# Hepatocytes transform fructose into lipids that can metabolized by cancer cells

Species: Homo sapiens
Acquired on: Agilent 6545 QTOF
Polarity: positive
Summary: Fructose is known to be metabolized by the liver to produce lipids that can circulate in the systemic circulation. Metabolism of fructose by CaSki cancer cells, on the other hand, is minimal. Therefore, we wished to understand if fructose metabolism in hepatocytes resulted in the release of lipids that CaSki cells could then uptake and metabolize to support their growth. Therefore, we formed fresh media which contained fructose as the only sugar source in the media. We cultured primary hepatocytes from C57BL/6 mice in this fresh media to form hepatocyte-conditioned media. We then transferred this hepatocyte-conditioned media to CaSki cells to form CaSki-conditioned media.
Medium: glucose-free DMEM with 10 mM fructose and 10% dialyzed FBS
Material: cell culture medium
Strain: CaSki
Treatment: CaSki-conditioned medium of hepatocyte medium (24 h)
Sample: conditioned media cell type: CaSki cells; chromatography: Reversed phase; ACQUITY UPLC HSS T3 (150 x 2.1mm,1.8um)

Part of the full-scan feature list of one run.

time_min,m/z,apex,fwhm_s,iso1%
1.28,1153.4,4.7e2,3,-
1.28,1347.2,4.6e2,3,-
1.28,1523.2,4.0e2,3,-
1.30,346.1,6.0e2,2,-
1.30,1501.2,3.3e2,2,-
1.31,325.1,5.6e2,5,-
1.31,575.1,4.9e2,3,-
1.31,155.1,6.4e2,5,-
1.31,239.2,5.9e2,5,-
1.32,163.1,6.5e2,2,-
1.32,402.1,4.3e2,3,-
1.33,305.1,6.9e2,4,-
1.33,157.1,6.6e2,3,-
1.33,283.2,5.5e2,2,-
1.33,237.1,5.3e2,4,-
1.33,160.1,4.8e2,4,-
1.33,212.1,4.3e2,3,-
1.33,187.1,4.1e2,5,-
1.33,184.1,4.1e2,7,-
1.33,172.1,3.7e2,3,-
1.34,188.1,7.2e2,2,-
1.34,193.1,6.3e2,6,-
1.34,201.2,5.8e2,6,-
1.34,198.1,5.6e2,4,-
1.34,253.2,5.5e2,5,-
1.34,250.1,4.7e2,5,-
1.34,267.2,4.5e2,3,-
1.34,233.1,4.5e2,4,-
1.34,238.2,4.5e2,4,-
1.34,229.1,4.4e2,6,-
1.34,170.1,4.0e2,3,-
1.34,534.3,3.7e2,6,-
1.34,178.1,3.5e2,2,-
1.34,222.1,3.2e2,4,-
1.34,158.2,3.2e2,3,-
1.35,251.2,7.3e2,2,-
1.35,223.1,6.7e2,4,-
1.35,163.1,6.6e2,4,-
1.35,221.1,6.3e2,9,-
1.35,158.1,6.0e2,6,-
